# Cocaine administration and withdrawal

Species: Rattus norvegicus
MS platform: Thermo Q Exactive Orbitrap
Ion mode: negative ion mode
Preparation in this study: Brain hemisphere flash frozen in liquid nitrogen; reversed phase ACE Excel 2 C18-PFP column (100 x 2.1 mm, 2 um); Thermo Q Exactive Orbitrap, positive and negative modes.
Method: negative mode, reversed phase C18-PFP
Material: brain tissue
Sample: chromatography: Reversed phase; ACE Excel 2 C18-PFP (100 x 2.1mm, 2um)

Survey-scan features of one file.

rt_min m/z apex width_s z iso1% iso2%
3.81 969.3 8.8e4 3 1 38 -
3.81 869.5 7.7e4 2 1 48 26
3.82 614.9 4.2e4 2 1 16 -
3.83 457.2 1.0e5 2 1 29 9
3.84 665.7 4.0e4 2 1 22 -
3.87 987.8 9.5e4 3 1 37 5
3.91 596.9 1.8e5 2 1 5 -
3.91 796.1 1.0e5 2 - - -
3.92 269.1 5.4e4 2 1 18 -
3.93 863.8 4.5e4 2 - - -
3.96 680.2 5.8e4 2 1 19 -
3.96 980.8 1.3e5 3 1 34 5
3.96 991.8 4.7e4 3 1 32 -
4.07 158.2 2.6e6 2 1 8 1
4.07 157.3 4.5e5 2 - - -
4.07 355.1 8.8e4 2 1 25 6
4.07 156.3 7.2e4 3 - - -
4.11 487.3 9.6e5 2 1 26 5
4.11 243.2 2.6e5 2 1 5 -
4.11 509.3 1.2e5 3 1 28 7
4.11 975.4 1.0e5 2 1 47 15
4.11 997.4 6.7e4 2 1 59 25
4.12 444.3 5.2e4 2 1 31 -
4.13 283.2 2.0e5 2 1 16 2
4.14 594.3 4.0e4 2 1 27 15
4.18 393.3 2.1e5 2 1 17 9
4.18 444.3 9.9e4 2 1 26 -
4.22 446.3 4.1e4 2 1 27 11
4.26 395.3 8.3e4 2 1 22 10
4.30 549.4 3.9e4 2 1 32 -
4.40 285.2 4.3e5 2 1 17 2
4.40 142.2 3.9e4 2 - - -
4.42 395.3 5.2e4 2 1 20 10
4.45 471.3 6.5e4 2 1 35 -
4.45 444.2 6.2e4 2 1 30 -
4.46 309.2 6.9e4 2 1 23 -
4.52 471.3 8.5e4 2 1 28 6
4.53 333.2 1.4e5 2 1 23 -
4.60 157.1 5.3e4 2 - - -
4.62 335.2 1.1e5 2 1 22 7
4.63 239.2 4.3e4 2 1 17 -
4.65 293.1 5.6e5 2 1 18 2
4.65 376.9 4.5e4 2 1 25 -
4.67 155.1 7.2e4 2 - - -
4.67 311.3 7.8e5 2 1 18 2
4.67 333.3 7.3e4 2 1 25 -
4.68 243.1 2.0e5 2 1 12 3
4.69 305.1 6.0e4 2 1 16 -
4.71 335.2 5.5e4 2 1 23 -
4.73 422.3 6.3e4 2 1 29 14
4.73 357.2 3.9e4 2 1 21 -
4.73 377.2 4.9e4 2 1 20 11
4.81 380.0 1.1e5 2 1 25 -
4.81 382.0 6.6e4 2 1 21 20
4.82 422.3 1.3e5 2 1 28 10
4.83 406.2 7.6e4 2 1 29 8
4.87 313.3 3.1e5 2 1 19 4
4.87 541.4 2.0e5 2 1 27 10
4.87 277.2 6.3e4 2 1 18 -
4.89 394.2 9.3e4 2 1 33 15
4.89 361.2 6.3e4 2 1 28 -
4.89 397.3 4.6e4 2 1 26 -
4.90 190.3 6.1e6 2 1 10 1
4.91 241.2 3.3e5 4 1 17 4
4.91 188.3 1.2e5 3 - - -
4.91 215.2 4.4e4 2 - - -
4.93 297.2 5.6e4 2 1 20 16
4.93 171.1 5.3e4 2 1 12 -
4.94 376.3 4.2e4 2 - - -
4.95 422.3 1.1e5 2 1 29 10
4.99 514.4 1.1e5 1 1 31 14
4.99 412.9 6.3e4 2 - - -
4.99 497.2 4.5e4 3 1 27 -
4.99 422.3 4.0e4 2 - - -
5.01 379.3 4.0e6 2 1 22 8
5.01 781.4 2.4e5 2 1 54 20
5.01 241.2 2.4e5 2 1 25 -
5.01 243.2 1.5e5 2 - - -
5.01 761.0 9.1e4 2 1 17 -
5.01 401.3 4.6e4 2 1 20 -
5.01 809.4 5.4e4 2 1 50 -
5.02 407.4 6.6e5 2 1 24 5
5.02 491.1 6.3e4 2 1 20 13
5.02 837.6 4.6e4 1 - - -
5.03 223.2 7.8e4 2 1 18 -
5.03 279.2 6.0e4 2 1 16 -
5.05 243.2 7.1e5 2 1 18 2
5.07 221.1 1.8e6 2 1 14 -
5.07 269.2 2.3e5 5 1 20 -
5.07 316.1 4.5e4 2 - - -
5.08 277.1 5.3e5 1 1 17 -
5.08 197.2 1.4e5 2 1 15 -
5.08 255.2 1.1e5 2 1 17 -
5.08 327.3 8.7e4 2 1 26 -
5.10 249.2 2.3e5 2 1 17 -
5.12 241.2 9.5e4 2 1 16 -
5.13 681.3 4.3e4 2 1 33 -
5.13 271.3 3.2e5 3 1 21 5
5.13 317.2 2.4e5 2 1 24 -
5.13 659.3 9.2e4 2 1 31 -
5.13 391.4 8.1e4 4 - - -
5.14 635.3 5.5e5 2 1 27 7
5.14 295.3 2.1e5 3 1 22 -
5.14 657.3 2.0e5 2 1 25 -
5.15 391.3 8.5e4 4 1 39 16
5.15 267.2 4.4e4 2 - - -
5.16 223.2 2.3e6 1 1 15 -
5.16 293.0 6.7e4 2 1 18 -
5.16 319.3 4.1e4 4 - - -
5.17 247.2 1.1e7 1 1 16 2
5.17 363.2 7.6e5 1 1 23 8
5.17 211.2 2.7e5 1 1 12 -
5.17 199.2 1.2e6 2 1 14 2
5.18 661.3 4.6e5 2 1 26 7
5.18 683.3 1.5e5 2 1 34 11
5.18 330.4 6.9e4 2 - - -
5.19 445.1 7.7e4 2 - - -
5.20 397.2 9.8e4 2 - - -
5.21 398.9 1.3e5 2 - - -
5.22 265.2 9.1e4 2 1 20 -
5.22 286.2 6.8e4 2 - - -
5.22 261.3 5.2e4 2 1 20 -
5.23 225.2 5.7e6 2 1 16 2
5.23 271.1 6.1e4 2 - - -
5.23 297.2 6.4e5 2 1 20 -
5.23 281.3 4.1e5 6 1 22 -
5.23 498.4 8.1e4 2 - - -
5.23 273.1 7.8e4 2 1 18 -
5.23 501.1 6.8e4 2 1 35 -
5.23 475.1 5.1e4 3 - - -
5.24 249.2 1.3e7 2 1 15 2
5.24 294.8 1.7e5 2 - - -
5.24 354.9 1.5e5 5 1 32 28
5.24 499.9 1.0e5 1 - - -
5.24 237.2 7.7e4 3 - - -
5.24 441.2 6.2e4 2 - - -
5.25 213.2 1.5e7 2 1 13 1
5.25 299.2 9.3e5 2 1 23 5
5.25 426.8 2.3e5 2 - - -
5.25 259.0 1.0e5 2 1 11 -
5.25 591.3 7.2e4 2 1 27 -
5.25 462.3 7.1e4 2 - - -
5.25 438.9 6.4e4 1 - - -
5.25 295.2 6.2e4 2 - - -
5.25 463.3 4.1e4 2 1 48 -
5.25 427.2 5.5e4 3 - - -
5.26 398.8 2.3e5 4 - - -
5.26 233.2 5.0e4 1 - - -
5.26 384.9 4.3e4 3 - - -
5.27 275.2 2.5e6 2 1 18 -
5.27 400.1 6.0e4 2 - - -
5.28 311.2 6.2e5 2 1 20 7
5.28 394.9 6.6e4 2 1 30 -
5.28 263.2 4.9e4 3 1 27 -
5.28 287.3 4.5e4 2 1 16 -
5.28 251.2 3.9e6 2 1 17 -
5.28 239.2 1.2e6 2 1 16 3
5.28 928.5 4.4e4 2 1 26 -
5.29 617.3 6.1e5 1 1 35 -
5.29 291.2 4.8e4 2 1 21 -
5.29 518.4 4.5e4 2 1 48 -
5.29 887.5 4.4e4 5 - - -
5.29 542.4 4.0e4 2 - - -
5.30 254.4 2.4e6 2 1 16 -
5.30 593.3 6.7e5 2 1 29 -
5.30 889.2 8.1e4 5 - - -
5.31 227.2 1.1e7 2 1 16 1
5.31 494.2 1.3e5 2 1 34 -
5.31 272.9 1.2e5 2 1 17 -
5.31 903.3 4.5e4 3 - - -
5.31 301.2 2.3e7 2 1 22 3
5.31 602.8 6.6e5 1 1 40 15
5.31 569.3 6.4e5 2 1 25 8
5.31 660.4 1.3e5 2 1 34 -
5.31 346.3 8.6e4 3 - - -
5.31 862.3 4.8e4 5 - - -
5.31 634.1 4.3e4 3 - - -
5.32 277.3 1.7e7 2 1 20 3
5.32 554.9 4.1e5 2 - - -
5.32 322.8 2.2e5 1 - - -
5.32 579.9 1.9e5 1 - - -
5.32 633.1 4.9e4 2 - - -
5.32 939.6 4.8e4 3 - - -
5.32 295.4 4.0e4 1 - - -
5.33 325.2 6.0e5 2 1 31 -
5.33 554.3 2.5e5 2 - - -
5.33 532.0 1.9e5 3 - - -
5.33 265.2 1.9e5 3 1 29 -
5.33 409.1 7.8e4 3 - - -
5.33 939.1 6.2e4 3 - - -
5.34 506.9 1.3e7 2 1 22 5
5.34 298.9 1.1e6 2 1 23 -
5.34 529.5 1.3e5 2 - - -
5.34 531.6 7.4e4 2 - - -
5.34 873.6 7.0e4 2 - - -
5.34 876.8 6.8e4 3 - - -
5.34 360.2 6.7e4 3 1 23 -
5.34 922.9 6.5e4 3 - - -
5.34 337.1 5.9e4 2 - - -
5.34 731.5 4.5e4 2 - - -
